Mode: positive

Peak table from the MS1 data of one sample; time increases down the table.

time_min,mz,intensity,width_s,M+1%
2.34,132.081,7.7e3,2,-
2.34,117.057,7.1e3,2,-
2.34,115.054,6.6e3,2,-
2.34,306.040,5.0e3,2,-
2.34,130.065,4.9e3,2,-
2.34,498.264,4.5e3,3,-
2.34,373.000,4.5e3,2,-
2.34,142.065,4.4e3,2,-
2.34,229.152,3.9e3,4,-
2.34,302.078,3.9e3,3,-
2.34,631.816,3.5e3,2,41
2.34,284.071,3.5e3,2,-
2.34,442.990,3.2e3,2,55
2.34,631.561,2.7e3,2,88
2.34,498.463,2.6e3,3,-
2.35,498.064,5.9e3,3,-
2.35,227.081,5.3e3,2,-
2.35,815.333,5.0e3,2,29
2.35,497.864,4.7e3,3,-
2.35,590.313,8.1e3,3,-
2.35,279.092,5.7e3,14,-
2.35,416.249,3.9e3,2,44
2.35,535.673,3.3e3,3,-
2.35,669.344,2.6e3,2,101
2.36,535.875,5.5e3,2,-
2.36,590.062,4.8e3,3,79
2.36,708.106,4.4e3,3,114
2.36,669.588,3.3e3,2,49
2.36,471.046,3.0e3,3,-
2.36,567.294,2.8e3,3,-
2.37,708.358,6.3e3,3,50
2.37,566.892,5.2e3,3,-
2.37,567.089,4.0e3,2,-
2.37,536.071,3.3e3,3,-
2.37,566.689,3.3e3,2,-
2.37,536.271,3.1e3,3,-
2.37,472.450,2.8e3,2,-
2.37,588.557,2.7e3,3,40
2.37,639.836,2.6e3,3,90
2.37,258.133,2.8e3,3,-
2.37,471.052,2.7e3,3,-
2.38,734.302,1.5e4,2,28
2.38,386.627,1.3e4,2,32
2.38,543.321,2.8e3,3,-
2.38,405.601,2.7e3,2,41
2.38,279.045,8.4e3,1,-
2.38,221.169,5.9e3,2,-
2.38,475.252,4.2e3,3,52
2.38,475.504,3.9e3,2,-
2.38,633.332,3.7e3,3,72
2.39,441.331,9.4e3,2,28
2.39,114.091,2.9e3,3,-
2.39,682.040,4.6e3,2,117
2.39,435.485,3.9e3,3,-
2.39,281.113,2.6e3,2,-
2.40,435.235,5.2e3,3,44
2.40,579.975,2.9e3,2,92
2.40,509.609,2.9e3,2,66
2.40,371.627,2.6e3,2,-
2.40,437.259,6.9e3,2,46
2.40,692.043,6.3e3,2,115
2.40,129.979,2.6e3,3,-
2.41,518.260,5.1e3,2,-
2.41,278.604,3.0e3,2,-
2.41,431.227,2.6e3,2,-
2.41,488.728,3.5e3,2,59
2.41,590.052,3.1e3,2,79
2.41,482.507,2.9e3,2,-
2.41,482.256,2.6e3,2,61
2.42,590.301,3.4e3,3,-
2.42,561.287,2.9e3,3,57
2.42,261.143,6.3e3,2,-
2.42,281.058,4.5e3,2,-
2.42,442.559,2.9e3,2,62
2.42,329.129,2.6e3,2,-
2.42,619.304,2.6e3,2,-
2.43,339.164,4.2e3,2,-
2.43,547.621,3.7e3,2,-
2.43,500.210,3.5e3,2,45
2.43,718.309,3.2e3,2,-
2.43,165.044,3.1e3,2,-
2.43,378.630,3.1e3,2,-
2.44,283.175,1.2e4,2,12
2.44,475.917,1.2e4,2,79
2.44,713.369,2.9e3,3,82
2.44,533.864,3.9e3,2,-
2.44,534.067,3.0e3,2,-
2.44,667.074,2.9e3,2,40
2.44,130.016,2.8e3,5,-
2.44,271.920,2.8e3,4,-
2.44,686.314,2.8e3,3,-
2.44,533.664,2.8e3,2,-
2.45,257.975,9.5e3,2,-
2.45,155.154,5.3e3,2,-
2.45,529.789,3.9e3,2,56
2.45,325.848,2.7e3,2,-
2.46,169.046,6.2e3,173,-
2.46,361.675,3.6e3,2,-
2.46,316.211,3.2e3,2,26
2.46,201.110,3.0e3,2,-
2.47,547.948,7.1e3,3,89
2.47,271.916,2.9e3,4,-
2.48,547.952,7.9e3,2,79
2.48,451.261,2.6e3,2,-
2.48,491.756,3.7e3,3,54
2.49,301.119,9.7e3,4,14
2.49,458.584,9.2e3,2,69
2.49,258.130,2.9e3,10,-
2.49,687.367,2.7e3,2,68
2.49,424.896,3.2e3,2,66
2.50,384.772,9.0e3,2,49
2.50,505.264,4.2e3,3,69
2.50,426.135,3.0e3,3,-
2.50,128.019,2.0e4,105,-
2.50,520.240,6.6e3,3,70
2.50,213.983,5.5e3,2,-
2.50,760.883,5.2e3,3,91
2.50,274.965,4.4e3,84,-
2.50,779.854,2.7e3,2,84
2.50,388.148,2.6e3,3,-
2.51,582.822,2.6e3,2,59
2.52,280.098,7.8e3,2,-
2.52,88.022,7.1e3,2,-
2.52,120.081,5.5e3,2,-
2.52,100.112,4.0e3,1,-
2.52,229.145,3.5e3,2,-
2.52,167.012,1.8e4,118,-
2.52,269.126,5.7e3,2,-
2.52,279.092,5.6e3,10,-
2.53,585.373,1.0e4,2,29
2.53,293.191,3.3e3,2,-
2.54,765.369,4.0e3,2,82
2.54,695.349,4.0e3,2,-
2.54,556.482,3.8e3,2,-
2.54,523.232,3.5e3,2,85
2.54,556.683,2.8e3,2,-
2.54,392.927,2.7e3,2,-
2.54,392.675,2.6e3,2,52
2.54,257.979,9.2e3,4,-
2.55,588.776,5.7e3,2,46
2.55,282.907,3.6e3,16,-
2.55,784.361,2.8e3,3,95
2.56,130.158,8.6e3,3,9
2.56,588.528,4.3e3,2,103
2.56,327.201,1.3e4,2,-
2.56,344.227,1.1e4,2,-
2.56,416.219,5.0e3,2,63
2.57,129.980,3.0e3,7,-
2.57,147.090,4.6e3,2,-
2.58,347.212,2.6e3,2,60
2.58,546.526,4.7e3,2,78
2.58,271.913,3.2e3,6,-
2.58,619.987,2.9e3,2,102
2.58,154.003,2.6e3,120,-
2.59,546.776,5.6e3,2,-
2.59,526.044,3.7e3,3,69
2.59,358.199,3.3e3,2,-
2.59,472.793,2.9e3,5,-
2.59,527.040,4.0e3,3,63
2.59,527.290,3.9e3,2,-
2.59,526.290,3.0e3,3,45
2.59,559.355,2.8e3,2,-
2.60,246.170,7.8e3,3,-
2.60,472.286,4.8e3,2,-
2.60,719.073,3.6e3,2,-
2.60,629.318,3.5e3,2,-
2.60,718.785,3.0e3,3,-
2.60,719.212,2.8e3,2,-
2.60,718.928,3.7e3,2,-
2.60,578.803,2.6e3,3,-
2.61,770.734,1.5e4,2,-
2.61,770.568,1.1e4,2,108
2.61,661.059,1.1e4,2,-
2.61,771.068,9.4e3,2,-
2.61,621.070,7.2e3,2,-
2.61,661.203,6.2e3,2,-
2.61,792.079,6.1e3,3,77
2.61,924.676,6.0e3,3,-
2.61,529.029,5.8e3,2,-
2.61,660.489,5.3e3,2,30
2.61,924.875,5.0e3,2,-
2.61,924.478,4.9e3,2,-
2.61,494.276,4.8e3,2,-
2.61,661.348,4.5e3,3,-
2.61,528.783,4.4e3,2,80
2.61,791.916,4.2e3,2,123
2.61,925.076,3.7e3,2,-
2.61,494.028,3.3e3,3,-
2.61,695.216,3.2e3,2,-
2.61,578.054,2.9e3,3,-
2.61,621.948,2.8e3,2,-
2.61,838.409,2.7e3,3,122
2.61,694.788,2.7e3,2,-
2.61,925.276,2.6e3,2,-
2.61,993.504,2.0e4,2,12
2.61,709.652,2.0e4,3,39
2.61,993.705,1.9e4,2,-
2.61,621.195,1.7e4,2,63
2.61,621.573,1.7e4,2,-
2.61,710.506,1.6e4,3,-
2.61,660.916,1.5e4,3,-
2.61,827.757,1.5e4,2,83
2.61,660.775,1.5e4,3,-
2.61,993.904,1.5e4,2,-
2.61,993.303,1.4e4,3,29
2.61,660.630,1.2e4,2,-
2.61,834.414,1.2e4,2,-
2.61,834.245,8.5e3,2,123
2.61,994.106,8.3e3,2,-
2.61,578.430,8.1e3,2,-
2.61,578.302,7.7e3,2,-
2.61,834.748,7.7e3,2,-
2.61,679.067,6.1e3,2,-
2.61,993.105,6.0e3,2,-
2.61,578.178,5.7e3,2,60
2.61,679.213,5.6e3,3,-
2.61,578.557,5.5e3,2,-
2.61,715.357,5.2e3,2,-
2.61,621.822,5.1e3,3,-
2.61,770.403,4.8e3,3,58
2.61,715.499,4.7e3,3,-
2.61,678.925,4.6e3,2,-
2.61,679.355,4.3e3,3,-
2.61,671.063,4.2e3,2,-
2.61,670.922,4.2e3,2,-
2.61,782.571,3.8e3,2,79
2.61,715.213,3.8e3,2,-
2.61,423.226,3.6e3,2,-
2.61,694.929,3.5e3,3,-
2.61,642.483,3.4e3,2,-
2.61,791.905,3.4e3,3,152
2.61,671.208,3.3e3,2,-
2.61,594.438,3.3e3,2,-
2.61,715.641,3.2e3,2,-
2.61,670.778,3.1e3,3,-
2.61,679.497,2.9e3,3,-
2.61,423.424,2.9e3,2,-
2.61,663.794,2.9e3,2,-
2.61,998.100,2.8e3,2,-
2.61,177.953,2.8e3,30,-
2.61,695.071,2.8e3,2,-
2.61,831.749,2.8e3,2,87
2.61,619.196,2.7e3,2,-
2.61,715.785,2.7e3,2,-
2.61,997.902,2.6e3,2,-
2.62,448.189,1.2e4,2,62
2.62,452.729,7.0e3,3,54
2.62,671.778,4.9e3,2,66
2.62,460.840,3.2e3,3,55
2.62,695.077,3.0e3,3,-
2.62,834.079,3.0e3,3,85
2.62,642.623,2.8e3,2,-
2.62,642.337,2.7e3,3,-
2.62,236.992,2.6e3,2,-
2.62,782.407,2.6e3,2,140
2.62,466.248,7.5e3,2,45
2.62,177.139,3.0e3,6,-
2.62,422.736,2.8e3,2,-
2.62,763.351,2.6e3,2,-
2.63,590.257,1.3e4,2,26
2.63,466.253,8.1e3,2,41
2.63,314.605,5.2e3,2,38
2.63,323.819,2.6e3,2,-
2.63,516.777,1.1e4,2,47
2.63,498.530,6.9e3,2,53
2.63,664.368,4.9e3,2,108
2.63,574.492,4.7e3,2,-
2.63,442.588,4.2e3,2,72
2.63,574.695,4.1e3,2,-
2.63,574.292,3.4e3,2,-
2.63,357.501,3.1e3,2,49
2.63,457.047,2.8e3,2,-
2.64,587.584,5.2e3,2,-
2.64,587.332,4.3e3,2,76
2.64,456.848,3.7e3,3,-
2.64,456.646,3.4e3,2,-
2.64,677.351,3.2e3,3,-
2.64,470.070,2.8e3,2,-
2.64,218.974,2.8e3,22,-
2.64,570.804,2.8e3,2,-
2.64,351.701,1.8e4,3,40
2.64,470.271,4.3e3,2,-
2.64,733.843,3.6e3,2,63
2.64,470.470,3.1e3,2,-
2.64,677.495,2.7e3,2,-
2.65,190.089,4.2e3,2,-
2.65,494.773,8.0e3,2,14
2.66,391.948,4.2e3,2,32
2.66,522.262,3.2e3,3,64
2.67,393.210,1.4e4,2,17
2.67,388.253,1.4e4,2,16
2.67,371.227,6.4e3,2,21
2.67,594.305,5.2e3,3,-
2.67,603.310,4.0e3,2,67
2.67,392.200,3.3e3,2,-
2.67,593.907,9.8e3,2,-
2.67,593.708,6.5e3,2,19
2.67,742.133,4.7e3,2,52
2.67,594.507,3.3e3,2,-
2.67,741.880,2.7e3,2,-
2.67,495.088,2.6e3,3,65
2.68,594.106,9.4e3,3,-
2.68,647.940,3.5e3,3,-
2.68,236.070,2.7e3,4,-
2.68,699.097,3.1e3,2,123
2.68,648.141,2.7e3,3,-
2.69,220.026,3.1e3,3,-
2.69,605.307,3.3e3,3,68
2.69,336.190,3.2e3,3,31
2.69,627.292,2.6e3,3,63
2.69,433.193,2.6e3,2,57
2.70,272.183,1.4e4,2,-
2.70,215.125,1.2e4,3,-
2.70,617.361,1.0e4,2,28
2.70,543.616,7.3e3,2,78
2.70,683.019,4.2e3,2,120
2.70,328.156,2.8e3,1,-
2.70,387.162,1.6e4,2,18
2.71,777.634,1.4e4,2,140
2.71,147.091,1.2e4,4,13
2.71,787.371,3.8e3,2,61
2.71,330.204,3.6e3,2,-
2.71,957.946,3.5e3,3,58
2.71,830.598,2.9e3,3,-
2.71,830.398,2.7e3,3,-
2.71,759.171,1.9e4,3,-
2.71,948.461,1.7e4,2,-
2.71,759.373,1.4e4,3,-
2.71,948.209,1.2e4,2,105
2.71,239.966,8.5e3,17,-
2.71,948.961,8.1e3,3,-
2.71,758.572,7.5e3,3,-
2.71,759.570,6.3e3,3,-
2.71,766.561,5.1e3,3,-
2.71,947.955,4.9e3,3,-
2.71,766.764,4.7e3,2,-
2.71,766.359,3.7e3,3,-
2.71,506.624,3.5e3,2,96
2.71,766.960,2.9e3,2,-
2.71,793.381,2.7e3,3,-
2.71,793.583,2.6e3,2,-
2.72,947.964,4.4e3,2,-
2.72,749.372,7.8e3,2,45
2.72,749.126,5.2e3,3,124
2.73,516.307,1.4e4,2,51
2.73,257.979,8.7e3,2,-
2.73,546.288,4.0e3,2,52
2.73,535.280,3.3e3,2,46
2.73,236.999,2.7e3,6,-
2.73,403.731,2.6e3,2,-
2.73,551.630,4.1e3,2,97
2.73,517.259,3.1e3,3,65
2.73,723.860,3.0e3,2,59
2.73,496.755,2.9e3,2,-
2.74,505.930,4.1e3,2,-
2.74,497.005,3.5e3,2,-
2.74,491.933,3.5e3,3,64
2.74,344.874,3.3e3,101,-
2.74,478.236,1.4e4,2,59
2.74,257.975,8.7e3,1,-
2.74,506.269,6.5e3,3,34
2.75,478.488,1.6e4,2,-
2.75,637.312,8.1e3,2,98
2.75,556.296,5.7e3,2,112
2.75,400.586,3.6e3,2,-
2.75,487.725,3.0e3,2,71
2.75,487.972,2.7e3,2,32
2.75,432.280,1.8e4,2,16
2.75,538.783,1.6e4,2,33
2.75,538.532,1.3e4,2,74
2.75,437.235,1.3e4,2,20
2.75,415.252,4.6e3,3,-
2.75,431.027,3.9e3,2,-
2.75,478.986,3.9e3,3,-
2.75,431.428,2.9e3,2,-
2.76,431.233,4.3e3,3,-
2.76,717.705,3.8e3,2,99
2.76,300.197,7.1e3,3,38
2.76,360.238,4.0e3,3,22
2.77,343.129,1.7e4,2,12
2.77,257.979,7.8e3,3,-
2.77,343.873,4.1e3,3,-
2.77,514.802,3.7e3,3,67
2.78,397.226,4.7e3,2,50
2.79,248.223,1.2e4,2,-
2.79,271.913,2.8e3,4,-
2.79,502.263,2.8e3,2,64
2.79,442.927,1.8e4,2,-
2.79,663.884,9.4e3,2,73
2.79,455.574,3.4e3,3,96
2.79,441.787,2.7e3,3,53
2.80,617.957,3.2e3,3,-
2.81,462.254,1.2e4,2,20
2.81,609.295,1.1e4,2,27
2.81,443.600,7.2e3,3,-
2.81,305.151,6.7e3,2,48
2.81,618.118,3.5e3,3,97
2.81,250.605,3.2e3,3,-
2.81,443.933,2.8e3,3,-
2.81,618.291,4.0e3,3,64
